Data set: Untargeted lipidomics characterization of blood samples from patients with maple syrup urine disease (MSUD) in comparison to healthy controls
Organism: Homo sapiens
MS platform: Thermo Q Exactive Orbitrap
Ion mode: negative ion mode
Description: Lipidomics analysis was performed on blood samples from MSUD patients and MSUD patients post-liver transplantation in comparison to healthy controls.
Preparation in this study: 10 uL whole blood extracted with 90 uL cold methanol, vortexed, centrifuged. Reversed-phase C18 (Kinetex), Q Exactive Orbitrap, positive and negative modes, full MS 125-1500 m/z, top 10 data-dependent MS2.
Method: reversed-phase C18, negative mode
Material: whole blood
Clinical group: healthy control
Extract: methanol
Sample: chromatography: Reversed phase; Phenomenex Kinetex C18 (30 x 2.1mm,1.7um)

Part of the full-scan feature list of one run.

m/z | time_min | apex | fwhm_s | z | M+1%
971.683 | 3.52 | 1.9e5 | 4 | - | -
973.668 | 3.52 | 1.7e5 | 5 | - | -
1069.927 | 3.52 | 1.4e5 | 5 | - | -
1139.876 | 3.52 | 1.4e5 | 8 | 1 | 90
1050.670 | 3.52 | 1.0e5 | 4 | - | -
754.656 | 3.52 | 6.2e4 | 6 | - | -
1125.861 | 3.54 | 1.6e5 | 9 | 1 | 55
763.589 | 3.54 | 1.2e5 | 5 | - | -
945.740 | 3.54 | 1.1e5 | 6 | - | -
918.735 | 3.54 | 9.4e4 | 4 | - | -
1154.897 | 3.54 | 8.8e4 | 9 | - | -
297.047 | 3.54 | 5.7e4 | 16 | - | -
930.886 | 3.56 | 2.4e5 | 3 | - | -
760.607 | 3.56 | 2.2e5 | 4 | - | -
863.676 | 3.56 | 2.2e5 | 7 | 1 | 41
776.677 | 3.56 | 2.0e5 | 4 | 1 | 75
750.662 | 3.56 | 1.9e5 | 6 | 1 | 63
938.720 | 3.56 | 1.8e5 | 6 | 1 | 54
638.611 | 3.56 | 1.5e5 | 4 | - | -
713.573 | 3.56 | 1.3e5 | 3 | 1 | 60
876.840 | 3.56 | 1.1e5 | 5 | - | -
969.728 | 3.56 | 8.4e4 | 3 | - | -
844.662 | 3.56 | 5.7e4 | 4 | - | -
788.639 | 3.57 | 2.7e5 | 3 | - | -
958.790 | 3.57 | 2.3e5 | 6 | 1 | 73
972.807 | 3.57 | 2.2e5 | 3 | - | -
986.822 | 3.57 | 1.3e5 | 4 | - | -
605.446 | 3.59 | 2.5e5 | 19 | 1 | 46
727.621 | 3.59 | 2.2e5 | 4 | - | -
752.678 | 3.59 | 2.1e5 | 6 | - | -
729.635 | 3.59 | 2.1e5 | 6 | - | -
973.769 | 3.59 | 2.0e5 | 3 | 1 | 62
847.625 | 3.59 | 1.4e5 | 6 | - | -
1153.893 | 3.59 | 1.1e5 | 10 | - | -
737.471 | 3.59 | 1.1e5 | 11 | - | -
789.613 | 3.59 | 7.7e4 | 9 | - | -
1167.909 | 3.59 | 6.3e4 | 3 | - | -
149.008 | 3.59 | 5.8e4 | 26 | - | -
953.698 | 3.59 | 5.4e4 | 8 | - | -
678.640 | 3.61 | 1.9e5 | 4 | 1 | 54
940.735 | 3.61 | 1.1e5 | 4 | - | -
870.680 | 3.61 | 9.4e4 | 6 | - | -
775.548 | 3.61 | 4.6e4 | 13 | - | -
762.623 | 3.62 | 2.4e5 | 3 | - | -
812.653 | 3.62 | 2.1e5 | 5 | - | -
946.789 | 3.62 | 1.9e5 | 4 | - | -
778.692 | 3.62 | 1.7e5 | 4 | - | -
753.682 | 3.62 | 1.1e5 | 6 | - | -
691.520 | 3.62 | 1.1e5 | 15 | - | -
955.761 | 3.62 | 1.0e5 | 5 | - | -
425.186 | 3.62 | 8.2e4 | 72 | - | -
843.596 | 3.62 | 6.8e4 | 15 | - | -
930.749 | 3.62 | 6.4e4 | 5 | - | -
958.743 | 3.64 | 2.5e5 | 4 | 1 | 59
136.890 | 3.64 | 1.5e5 | 10 | - | -
848.652 | 3.64 | 1.2e5 | 13 | - | -
822.631 | 3.64 | 1.1e5 | 3 | - | -
704.570 | 3.64 | 9.4e4 | 7 | - | -
205.159 | 3.64 | 6.9e4 | 47 | - | -
701.541 | 3.64 | 6.4e4 | 7 | - | -
366.221 | 3.64 | 6.1e4 | 52 | - | -
741.528 | 3.64 | 5.0e4 | 21 | - | -
768.552 | 3.64 | 4.1e4 | 9 | - | -
909.729 | 3.68 | 4.7e4 | 4 | - | -
959.793 | 3.69 | 2.0e5 | 4 | - | -
750.699 | 3.69 | 1.2e5 | 3 | - | -
678.674 | 3.69 | 8.4e4 | 3 | - | -
507.515 | 3.69 | 5.5e4 | 3 | - | -
674.220 | 3.69 | 2.7e4 | 4 | - | -
641.573 | 3.70 | 2.2e5 | 12 | 1 | 48
677.551 | 3.70 | 1.4e5 | 8 | 1 | 62
752.713 | 3.70 | 5.7e4 | 3 | - | -
680.553 | 3.70 | 5.0e4 | 6 | - | -
255.246 | 3.70 | 3.8e4 | 6 | - | -
764.715 | 3.71 | 1.4e5 | 3 | 1 | 55
960.757 | 3.71 | 8.1e4 | 6 | 1 | 68
687.580 | 3.71 | 5.0e4 | 5 | - | -
445.369 | 3.71 | 4.7e4 | 5 | - | -
765.528 | 3.71 | 4.5e4 | 20 | - | -
986.778 | 3.71 | 4.1e4 | 3 | - | -
761.559 | 3.73 | 1.3e5 | 5 | 1 | 55
766.730 | 3.73 | 8.1e4 | 3 | - | -
834.757 | 3.73 | 4.5e4 | 2 | - | -
423.421 | 3.73 | 3.5e4 | 36 | - | -
930.772 | 3.73 | 3.2e4 | 4 | - | -
860.770 | 3.73 | 3.1e4 | 2 | - | -
311.296 | 3.75 | 1.2e5 | 69 | - | -
285.271 | 3.75 | 9.1e4 | 68 | - | -
396.147 | 3.75 | 6.7e4 | 10 | - | -
395.390 | 3.75 | 6.5e4 | 42 | - | -
381.374 | 3.75 | 5.9e4 | 48 | - | -
819.552 | 3.75 | 5.5e4 | 12 | - | -
337.206 | 3.75 | 5.2e4 | 60 | - | -
353.343 | 3.75 | 5.2e4 | 31 | - | -
699.477 | 3.75 | 5.1e4 | 61 | - | -
905.659 | 3.75 | 4.2e4 | 10 | 1 | 81
822.577 | 3.75 | 4.2e4 | 12 | - | -
613.561 | 3.75 | 4.1e4 | 11 | - | -
424.178 | 3.75 | 4.1e4 | 7 | - | -
764.559 | 3.75 | 3.9e4 | 7 | - | -
520.352 | 3.75 | 3.8e4 | 10 | - | -
397.160 | 3.75 | 3.7e4 | 7 | - | -
149.060 | 3.75 | 3.7e4 | 64 | - | -
795.552 | 3.75 | 2.8e4 | 3 | - | -
299.159 | 3.75 | 2.7e4 | 5 | - | -
200.858 | 3.75 | 2.4e4 | 3 | - | -
773.634 | 3.76 | 1.1e5 | 13 | 1 | 55
862.787 | 3.76 | 8.3e4 | 3 | 1 | 67
835.658 | 3.76 | 7.1e4 | 3 | - | -
383.144 | 3.76 | 6.8e4 | 8 | - | -
407.188 | 3.76 | 6.7e4 | 14 | - | -
911.691 | 3.76 | 6.2e4 | 3 | 1 | 83
279.164 | 3.76 | 5.2e4 | 60 | - | -
481.427 | 3.76 | 4.2e4 | 53 | - | -
283.248 | 3.76 | 3.9e4 | 59 | - | -
1178.910 | 3.76 | 3.7e4 | 3 | - | -
461.334 | 3.76 | 3.5e4 | 10 | - | -
368.362 | 3.76 | 3.5e4 | 10 | - | -
691.566 | 3.76 | 3.4e4 | 7 | - | -
243.899 | 3.76 | 3.2e4 | 3 | - | -
425.110 | 3.76 | 3.1e4 | 4 | - | -
371.124 | 3.76 | 2.9e4 | 3 | - | -
398.336 | 3.76 | 2.8e4 | 5 | - | -
793.534 | 3.76 | 2.8e4 | 7 | - | -
404.267 | 3.76 | 2.7e4 | 5 | - | -
586.532 | 3.76 | 2.6e4 | 6 | - | -
861.675 | 3.77 | 1.5e5 | 2 | 1 | 76
369.128 | 3.77 | 6.7e4 | 10 | - | -
410.162 | 3.77 | 6.6e4 | 9 | - | -
1152.892 | 3.77 | 4.6e4 | 5 | - | -
426.368 | 3.77 | 3.2e4 | 12 | - | -
450.298 | 3.77 | 2.4e4 | 6 | - | -
887.690 | 3.78 | 2.4e5 | 2 | 1 | 65
937.707 | 3.78 | 8.7e4 | 2 | 1 | 75
964.725 | 3.78 | 4.9e4 | 2 | - | -
549.424 | 3.78 | 3.2e4 | 8 | - | -
667.516 | 3.78 | 3.1e4 | 37 | - | -
695.547 | 3.78 | 3.1e4 | 10 | - | -
788.673 | 3.78 | 3.0e4 | 8 | - | -
911.736 | 3.78 | 7.2e4 | 3 | 1 | 61
792.530 | 3.78 | 6.9e4 | 10 | - | -
381.232 | 3.78 | 2.4e4 | 3 | - | -
837.676 | 3.79 | 1.5e5 | 2 | 1 | 60
1109.921 | 3.79 | 4.5e4 | 2 | - | -
1154.905 | 3.79 | 3.5e4 | 5 | - | -
325.201 | 3.79 | 3.0e4 | 58 | - | -
768.552 | 3.79 | 2.6e4 | 9 | - | -
887.733 | 3.80 | 1.2e5 | 3 | 1 | 51
937.752 | 3.80 | 1.1e5 | 3 | 1 | 65
939.721 | 3.81 | 1.6e5 | 3 | 1 | 86
963.767 | 3.81 | 1.2e5 | 3 | 1 | 58
1165.905 | 3.81 | 7.0e4 | 2 | - | -
1179.919 | 3.81 | 6.9e4 | 4 | 1 | 96
441.253 | 3.81 | 3.7e4 | 22 | - | -
939.767 | 3.81 | 2.6e5 | 3 | 1 | 68
942.850 | 3.81 | 9.1e4 | 3 | 1 | 66
968.866 | 3.81 | 7.2e4 | 3 | - | -
965.732 | 3.81 | 6.9e4 | 3 | 1 | 89
255.219 | 3.81 | 5.6e4 | 66 | - | -
1193.935 | 3.81 | 5.2e4 | 4 | 1 | 67
132.867 | 3.81 | 5.1e4 | 13 | - | -
290.969 | 3.81 | 4.8e4 | 14 | - | -
212.979 | 3.81 | 4.4e4 | 71 | - | -
371.244 | 3.81 | 4.2e4 | 16 | - | -
1191.921 | 3.81 | 4.2e4 | 3 | - | -
457.318 | 3.81 | 4.2e4 | 43 | - | -
259.082 | 3.81 | 4.1e4 | 16 | - | -
351.221 | 3.81 | 3.7e4 | 31 | - | -
161.913 | 3.81 | 3.6e4 | 6 | - | -
470.262 | 3.81 | 3.4e4 | 4 | - | -
261.098 | 3.81 | 3.4e4 | 34 | - | -
330.292 | 3.81 | 3.3e4 | 10 | - | -
182.929 | 3.81 | 3.2e4 | 3 | - | -
536.407 | 3.81 | 3.0e4 | 8 | - | -
325.311 | 3.81 | 2.7e4 | 7 | - | -
942.741 | 3.83 | 2.2e5 | 3 | 1 | 63
941.732 | 3.83 | 1.7e5 | 5 | - | -
839.691 | 3.83 | 9.2e4 | 3 | - | -
431.195 | 3.83 | 3.1e4 | 49 | - | -
889.751 | 3.83 | 2.3e5 | 2 | 1 | 62
866.710 | 3.83 | 2.3e5 | 3 | - | -
965.783 | 3.83 | 1.7e5 | 3 | 1 | 60
1167.920 | 3.83 | 8.7e4 | 3 | 1 | 73
445.240 | 3.83 | 3.0e4 | 15 | - | -
303.109 | 3.83 | 2.9e4 | 11 | - | -
944.865 | 3.85 | 1.6e5 | 4 | 1 | 67
944.754 | 3.85 | 1.5e5 | 4 | 1 | 59
970.882 | 3.85 | 1.2e5 | 3 | 1 | 72
1181.936 | 3.85 | 9.6e4 | 3 | - | -
675.187 | 3.85 | 6.6e4 | 29 | - | -
1195.952 | 3.85 | 5.7e4 | 6 | 1 | 67
243.088 | 3.85 | 4.6e4 | 17 | - | -
299.259 | 3.85 | 4.2e4 | 61 | - | -
213.077 | 3.86 | 6.9e4 | 12 | - | -
903.768 | 3.86 | 5.7e4 | 4 | - | -
439.380 | 3.86 | 5.6e4 | 64 | - | -
338.240 | 3.86 | 2.8e4 | 6 | - | -
398.336 | 3.86 | 2.7e4 | 52 | - | -
967.796 | 3.87 | 9.9e4 | 4 | 1 | 66
1136.899 | 3.87 | 9.5e4 | 3 | - | -
